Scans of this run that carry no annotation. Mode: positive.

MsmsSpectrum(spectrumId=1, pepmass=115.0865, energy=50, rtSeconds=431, mz=[70.0650, 115.0864], intensity=[100, 5])

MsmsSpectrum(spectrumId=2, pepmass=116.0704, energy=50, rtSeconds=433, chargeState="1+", mz=[70.0650, 116.0705], intensity=[100, 24])

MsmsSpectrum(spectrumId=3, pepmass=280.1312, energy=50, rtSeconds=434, mz=[70.0650, 71.0683], intensity=[100, 37])

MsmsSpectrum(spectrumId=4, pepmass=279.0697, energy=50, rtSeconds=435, mz=[70.0650], intensity=[100])

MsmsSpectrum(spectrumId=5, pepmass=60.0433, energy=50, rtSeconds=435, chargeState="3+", mz=[42.0337, 43.0178, 44.0589, 44.2139, 60.0443, 70.2695], intensity=[13, 19, 2, 2, 100, 2])

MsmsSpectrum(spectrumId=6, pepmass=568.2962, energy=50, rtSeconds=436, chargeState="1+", mz=[70.0649, 162.9391, 271.7859, 458.1574], intensity=[100, 11, 14, 14])

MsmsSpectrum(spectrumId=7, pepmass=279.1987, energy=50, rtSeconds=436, mz=[70.0650], intensity=[100])

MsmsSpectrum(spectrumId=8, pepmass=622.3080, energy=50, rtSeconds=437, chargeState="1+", mz=[70.0649, 71.5715, 84.0614, 113.7054, 120.6151, 228.4174, 505.5659], intensity=[100, 22, 20, 25, 19, 68, 22])

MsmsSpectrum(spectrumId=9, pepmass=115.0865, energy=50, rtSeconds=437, mz=[70.0650, 115.0867], intensity=[100, 4])

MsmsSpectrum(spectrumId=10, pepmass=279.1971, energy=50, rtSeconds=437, mz=[70.0650], intensity=[100])

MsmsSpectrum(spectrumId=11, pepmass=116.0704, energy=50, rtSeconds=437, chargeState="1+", mz=[70.0650, 116.0705], intensity=[100, 22])

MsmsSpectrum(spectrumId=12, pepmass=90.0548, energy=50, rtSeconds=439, mz=[44.0494, 90.0548], intensity=[100, 4])

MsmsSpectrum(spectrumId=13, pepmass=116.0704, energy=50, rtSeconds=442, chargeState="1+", mz=[70.0650, 116.0704], intensity=[100, 24])

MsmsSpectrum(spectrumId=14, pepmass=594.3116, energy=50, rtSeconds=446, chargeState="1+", mz=[64.0147, 70.0651, 297.1753, 577.5341], intensity=[24, 100, 22, 21])

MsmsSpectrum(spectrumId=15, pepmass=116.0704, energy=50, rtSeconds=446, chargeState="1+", mz=[70.0650, 116.0705], intensity=[100, 21])

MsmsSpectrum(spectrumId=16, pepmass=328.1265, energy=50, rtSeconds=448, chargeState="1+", mz=[53.0806, 70.0650, 92.9979, 171.8976, 328.1221], intensity=[38, 100, 35, 38, 59])

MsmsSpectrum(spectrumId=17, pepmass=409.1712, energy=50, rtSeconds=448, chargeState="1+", mz=[95.0607, 97.0289, 110.0714, 156.0763, 201.9270, 239.8939, 358.8795], intensity=[63, 37, 100, 33, 29, 25, 28])

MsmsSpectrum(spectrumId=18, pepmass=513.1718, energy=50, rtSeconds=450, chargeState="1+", mz=[70.0650, 129.2563, 228.4045, 228.4367, 295.0454], intensity=[23, 17, 100, 62, 99])

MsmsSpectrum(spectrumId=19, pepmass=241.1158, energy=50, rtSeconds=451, mz=[62.6562, 70.0652, 185.0184, 228.4073, 228.4391], intensity=[10, 26, 11, 100, 27])

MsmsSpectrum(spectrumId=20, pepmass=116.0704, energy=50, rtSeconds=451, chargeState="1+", mz=[70.0650, 116.0705], intensity=[100, 24])

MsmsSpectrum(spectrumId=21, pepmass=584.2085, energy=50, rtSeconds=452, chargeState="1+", mz=[97.3473, 105.1868, 179.6032, 228.4013, 228.4334, 396.7278, 414.5205], intensity=[15, 13, 13, 98, 100, 12, 14])

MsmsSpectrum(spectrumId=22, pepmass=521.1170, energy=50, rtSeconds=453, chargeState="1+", mz=[112.8529, 265.0359, 295.0459, 431.3341], intensity=[42, 100, 54, 53])

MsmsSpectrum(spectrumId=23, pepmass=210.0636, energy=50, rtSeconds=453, mz=[48.3897, 52.8563, 78.1898, 84.6419, 173.6678, 181.3517], intensity=[100, 92, 75, 86, 85, 80])

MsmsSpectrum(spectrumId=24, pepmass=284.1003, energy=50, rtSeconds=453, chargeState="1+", mz=[63.1202, 63.5803, 65.7678, 67.0382, 113.4766, 130.4131, 162.1301, 190.5278, 228.4172], intensity=[64, 66, 58, 58, 68, 68, 58, 63, 100])

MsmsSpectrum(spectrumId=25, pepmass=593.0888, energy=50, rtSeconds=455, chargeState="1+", mz=[83.7958, 96.7000, 117.4276, 131.2243, 212.8130, 228.4039, 228.4333, 248.0441, 294.4455, 335.0021], intensity=[32, 34, 36, 30, 31, 100, 53, 30, 35, 38])

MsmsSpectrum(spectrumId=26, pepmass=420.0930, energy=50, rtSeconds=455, mz=[52.8243, 67.5871, 79.7299, 145.2606, 196.3131, 228.4182, 291.0524, 406.2490, 420.0916], intensity=[21, 18, 17, 17, 20, 100, 32, 21, 45])

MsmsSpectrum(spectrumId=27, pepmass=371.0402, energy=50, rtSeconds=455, mz=[84.0807, 129.1024, 216.8838, 348.2819], intensity=[100, 98, 25, 24])

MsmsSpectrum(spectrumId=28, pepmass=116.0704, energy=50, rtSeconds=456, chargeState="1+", mz=[70.0650, 116.0705], intensity=[100, 22])

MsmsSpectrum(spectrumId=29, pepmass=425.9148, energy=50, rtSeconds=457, mz=[51.7431, 55.0800, 78.4053, 127.1915, 228.4099, 228.4710, 351.6910], intensity=[19, 19, 17, 19, 100, 18, 20])

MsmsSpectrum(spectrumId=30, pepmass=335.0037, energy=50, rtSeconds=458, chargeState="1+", mz=[54.6642, 56.7685, 61.8306, 66.7723, 228.4240, 243.3700, 267.4521], intensity=[12, 14, 14, 11, 100, 12, 12])

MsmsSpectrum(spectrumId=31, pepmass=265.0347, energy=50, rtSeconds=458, mz=[51.0160, 72.0806, 116.1286, 120.0805], intensity=[8, 43, 9, 100])

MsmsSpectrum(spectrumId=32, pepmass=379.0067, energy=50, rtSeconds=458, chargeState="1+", mz=[50.2162, 53.9139, 60.5851, 64.7772, 228.3940, 228.4246, 295.0457, 326.0462, 356.5966], intensity=[7, 7, 8, 7, 11, 100, 26, 8, 8])

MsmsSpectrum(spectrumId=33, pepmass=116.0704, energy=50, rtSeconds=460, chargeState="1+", mz=[70.0650, 116.0705], intensity=[100, 23])

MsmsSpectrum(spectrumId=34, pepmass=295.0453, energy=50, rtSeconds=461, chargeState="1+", mz=[76.0624, 103.0546, 120.0806, 136.0757], intensity=[7, 9, 100, 11])

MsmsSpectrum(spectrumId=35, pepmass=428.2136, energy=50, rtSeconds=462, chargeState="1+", mz=[70.0650, 71.0684, 86.0964, 94.9372], intensity=[100, 12, 16, 6])

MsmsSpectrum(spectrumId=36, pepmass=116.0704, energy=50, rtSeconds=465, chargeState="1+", mz=[70.0650, 116.0704], intensity=[100, 23])

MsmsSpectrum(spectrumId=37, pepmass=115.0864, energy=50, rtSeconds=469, mz=[70.0650, 115.0864], intensity=[100, 5])

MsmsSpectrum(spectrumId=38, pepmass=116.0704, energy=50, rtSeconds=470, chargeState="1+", mz=[70.0650, 116.0705], intensity=[100, 23])

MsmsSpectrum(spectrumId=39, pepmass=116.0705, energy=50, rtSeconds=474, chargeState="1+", mz=[70.0651, 116.0705], intensity=[100, 23])

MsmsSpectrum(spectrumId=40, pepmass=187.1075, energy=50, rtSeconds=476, mz=[70.0650, 187.1072], intensity=[100, 3])

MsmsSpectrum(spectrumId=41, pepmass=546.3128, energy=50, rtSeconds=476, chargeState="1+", mz=[70.0650, 86.0965, 118.2789, 187.1066, 228.4010, 228.4331, 312.6301], intensity=[91, 40, 12, 20, 87, 100, 16])

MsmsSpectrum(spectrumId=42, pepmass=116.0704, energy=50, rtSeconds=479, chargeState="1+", mz=[70.0650, 116.0705], intensity=[100, 23])

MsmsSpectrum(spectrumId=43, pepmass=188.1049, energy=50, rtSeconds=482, mz=[70.0650, 71.0683], intensity=[100, 82])

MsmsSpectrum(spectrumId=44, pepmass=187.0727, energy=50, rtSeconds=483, mz=[70.0650], intensity=[100])

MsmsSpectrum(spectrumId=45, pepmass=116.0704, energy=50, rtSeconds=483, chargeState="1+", mz=[70.0650, 116.0705], intensity=[100, 23])

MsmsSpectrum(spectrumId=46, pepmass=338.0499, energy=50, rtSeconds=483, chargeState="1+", mz=[56.1968, 102.0624, 112.0897, 133.4518, 135.4370, 228.4233], intensity=[15, 14, 15, 14, 15, 100])

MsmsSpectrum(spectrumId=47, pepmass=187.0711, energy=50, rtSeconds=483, mz=[70.0650], intensity=[100])

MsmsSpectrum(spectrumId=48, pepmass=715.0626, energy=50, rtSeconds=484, mz=[93.2213, 228.4178, 311.1627], intensity=[11, 100, 10])

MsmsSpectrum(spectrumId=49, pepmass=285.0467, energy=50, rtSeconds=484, mz=[78.3735, 79.0222, 134.6178, 140.1439, 161.9303, 228.4124], intensity=[42, 34, 37, 100, 36, 86])

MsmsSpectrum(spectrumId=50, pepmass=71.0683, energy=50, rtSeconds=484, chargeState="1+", mz=[47.6814, 49.0129, 52.9449, 71.0683], intensity=[2, 2, 2, 100])

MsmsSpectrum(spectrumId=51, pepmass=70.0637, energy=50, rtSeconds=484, mz=[43.0542, 68.0494, 70.0650], intensity=[1, 1, 100])

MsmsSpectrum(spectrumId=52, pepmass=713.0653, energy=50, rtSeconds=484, mz=[79.8192, 94.4227, 140.3738, 185.7213, 228.4167, 347.9312], intensity=[45, 50, 48, 44, 100, 49])

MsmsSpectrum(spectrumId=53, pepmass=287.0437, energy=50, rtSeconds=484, mz=[58.9521, 70.0649, 75.5792, 75.9900, 85.7383, 228.4176, 230.4008], intensity=[15, 11, 12, 11, 11, 100, 12])

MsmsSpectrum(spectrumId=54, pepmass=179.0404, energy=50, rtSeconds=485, mz=[50.0641, 50.8526, 95.0615, 97.4489, 121.9972], intensity=[72, 75, 89, 100, 86])

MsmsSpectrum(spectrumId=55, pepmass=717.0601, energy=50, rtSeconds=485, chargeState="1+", mz=[102.2702, 228.4019, 228.4339, 483.1718, 493.0930, 552.5390], intensity=[28, 100, 100, 32, 34, 32])

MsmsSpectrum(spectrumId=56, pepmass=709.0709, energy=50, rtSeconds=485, mz=[138.4240, 209.3641, 228.4116, 425.5706, 566.6566], intensity=[13, 12, 100, 12, 12])

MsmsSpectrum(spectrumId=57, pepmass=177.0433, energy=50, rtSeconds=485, mz=[52.0684, 75.0848, 77.9061, 106.1250], intensity=[95, 84, 83, 100])

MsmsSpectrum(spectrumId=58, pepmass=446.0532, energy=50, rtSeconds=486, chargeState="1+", mz=[50.6577, 72.8149, 95.2611, 130.0873, 228.4177, 238.3325], intensity=[8, 7, 7, 7, 100, 8])

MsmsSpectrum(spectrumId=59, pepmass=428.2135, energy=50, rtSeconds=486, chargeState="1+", mz=[70.0651, 74.0606, 84.0808, 232.7521, 244.1281], intensity=[100, 30, 38, 32, 31])

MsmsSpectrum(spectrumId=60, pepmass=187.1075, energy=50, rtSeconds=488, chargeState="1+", mz=[70.0650, 187.1078], intensity=[100, 4])

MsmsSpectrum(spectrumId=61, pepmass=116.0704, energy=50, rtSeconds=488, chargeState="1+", mz=[70.0650, 116.0705], intensity=[100, 22])

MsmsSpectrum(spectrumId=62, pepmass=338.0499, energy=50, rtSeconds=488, mz=[54.9638, 228.4178, 232.2065, 304.5391], intensity=[9, 100, 10, 9])

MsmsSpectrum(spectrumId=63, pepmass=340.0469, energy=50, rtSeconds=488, mz=[60.8115, 110.0715, 112.1997, 148.5600, 181.1338, 223.1544, 228.4077], intensity=[18, 51, 19, 19, 31, 19, 100])

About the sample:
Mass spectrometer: Thermo Orbitrap Exploris 240
Sample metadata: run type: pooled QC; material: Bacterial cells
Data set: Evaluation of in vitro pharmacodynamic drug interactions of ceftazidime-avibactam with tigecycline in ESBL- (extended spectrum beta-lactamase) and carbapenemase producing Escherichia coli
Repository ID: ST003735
